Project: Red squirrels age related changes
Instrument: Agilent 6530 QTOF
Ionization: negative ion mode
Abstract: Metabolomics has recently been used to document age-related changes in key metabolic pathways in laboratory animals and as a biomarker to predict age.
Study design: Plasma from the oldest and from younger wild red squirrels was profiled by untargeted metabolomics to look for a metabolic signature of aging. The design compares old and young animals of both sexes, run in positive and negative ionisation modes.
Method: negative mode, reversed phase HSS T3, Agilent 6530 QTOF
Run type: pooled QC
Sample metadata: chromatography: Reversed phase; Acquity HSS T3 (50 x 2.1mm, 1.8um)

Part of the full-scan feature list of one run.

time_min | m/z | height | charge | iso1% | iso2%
1.38 | 258.950 | 1.3e3 | - | - | -
1.39 | 285.062 | 2.5e3 | - | - | -
1.39 | 159.030 | 2.5e3 | - | - | -
1.39 | 292.078 | 2.2e3 | - | - | -
1.39 | 240.023 | 1.8e3 | - | - | -
1.39 | 316.043 | 1.4e3 | - | - | -
1.41 | 282.043 | 2.7e3 | - | - | -
1.41 | 136.991 | 2.6e3 | - | - | -
1.42 | 311.046 | 1.6e3 | - | - | -
1.42 | 357.101 | 1.4e3 | - | - | -
1.42 | 333.093 | 2.8e3 | - | - | -
1.42 | 324.073 | 1.3e3 | - | - | -
1.44 | 341.030 | 4.8e3 | - | - | -
1.44 | 306.062 | 1.6e3 | - | - | -
1.44 | 511.142 | 1.6e3 | 1 | 28 | -
1.45 | 611.145 | 6.4e3 | 1 | 34 | 17
1.45 | 347.110 | 4.4e3 | 1 | 19 | 8
1.45 | 633.128 | 1.9e3 | 1 | 35 | -
1.46 | 347.107 | 4.2e3 | 1 | 20 | 9
1.47 | 147.029 | 5.9e3 | 1 | 8 | -
1.47 | 222.989 | 6.2e3 | - | - | -
1.47 | 290.935 | 1.8e3 | - | - | -
1.47 | 131.038 | 1.5e3 | - | - | -
1.48 | 162.995 | 2.5e3 | - | - | -
1.48 | 194.927 | 1.7e3 | - | - | -
1.48 | 357.098 | 1.5e3 | - | - | -
1.50 | 130.050 | 9.7e3 | - | - | -
1.50 | 142.050 | 2.2e3 | - | - | -
1.51 | 199.804 | 2.5e3 | - | - | -
1.51 | 202.071 | 1.7e3 | - | - | -
1.52 | 199.803 | 2.5e3 | - | - | -
1.52 | 167.033 | 1.3e3 | - | - | -
1.53 | 177.075 | 1.7e3 | - | - | -
1.54 | 145.057 | 3.1e3 | - | - | -
1.54 | 188.004 | 1.6e3 | - | - | -
1.54 | 172.054 | 1.4e3 | - | - | -
1.55 | 283.102 | 3.7e3 | - | - | -
1.55 | 204.087 | 1.6e3 | - | - | -
1.55 | 250.034 | 1.5e3 | - | - | -
1.55 | 282.083 | 1.5e3 | - | - | -
